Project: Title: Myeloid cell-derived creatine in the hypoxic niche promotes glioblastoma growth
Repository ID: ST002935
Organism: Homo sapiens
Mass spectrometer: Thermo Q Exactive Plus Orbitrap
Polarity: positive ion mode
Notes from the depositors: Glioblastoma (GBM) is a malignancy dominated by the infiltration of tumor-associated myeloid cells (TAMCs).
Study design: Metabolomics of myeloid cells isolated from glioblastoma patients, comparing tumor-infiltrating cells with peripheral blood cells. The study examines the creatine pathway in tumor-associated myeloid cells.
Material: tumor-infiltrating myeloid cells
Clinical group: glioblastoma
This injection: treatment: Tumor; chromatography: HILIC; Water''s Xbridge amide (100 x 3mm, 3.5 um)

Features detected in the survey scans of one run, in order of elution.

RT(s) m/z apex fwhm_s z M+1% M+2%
445 230.1395 4.5e4 34 - - -
445 276.1803 4.4e4 8 - - -
445 132.0966 4.4e4 34 - - -
445 247.8489 3.1e4 14 - - -
445 135.1015 2.8e4 38 - - -
445 453.2090 2.0e4 10 - - -
447 148.0967 1.8e5 129 - - -
447 173.1284 1.5e5 93 - - -
447 229.1546 3.7e4 30 - - -
447 79.0416 3.1e4 58 - - -
447 91.0520 1.7e4 12 - - -
449 60.0640 1.5e5 16 - - -
449 154.0869 6.3e4 14 - - -
449 60.0576 5.5e4 14 - - -
449 145.1336 5.2e4 12 - - -
449 246.7840 4.3e4 62 - - -
449 89.0708 3.9e4 32 - - -
449 109.0760 3.6e4 96 - - -
449 118.1104 2.6e4 16 - - -
449 188.8255 2.5e4 52 - - -
449 198.8622 2.2e4 32 - - -
449 180.1019 2.1e4 38 - - -
451 156.1131 2.6e4 20 - - -
451 405.2098 2.4e4 10 - - -
451 240.1440 2.0e4 24 - - -
451 185.0494 2.0e4 18 - - -
451 283.0179 2.0e4 26 - - -
451 488.3581 2.0e4 12 - - -
453 286.2489 1.1e5 30 1 25 -
453 230.8100 5.5e4 44 - - -
453 172.1192 4.4e4 22 - - -
453 189.1233 3.1e4 40 - - -
453 254.1599 2.1e4 52 - - -
453 298.1857 1.6e4 8 - - -
453 248.7815 1.6e4 12 - - -
455 124.0869 2.0e5 149 - - -
455 93.0650 6.7e4 48 - - -
455 203.1391 3.5e4 14 - - -
455 98.0600 3.5e4 34 - - -
455 132.0849 3.1e4 44 - - -
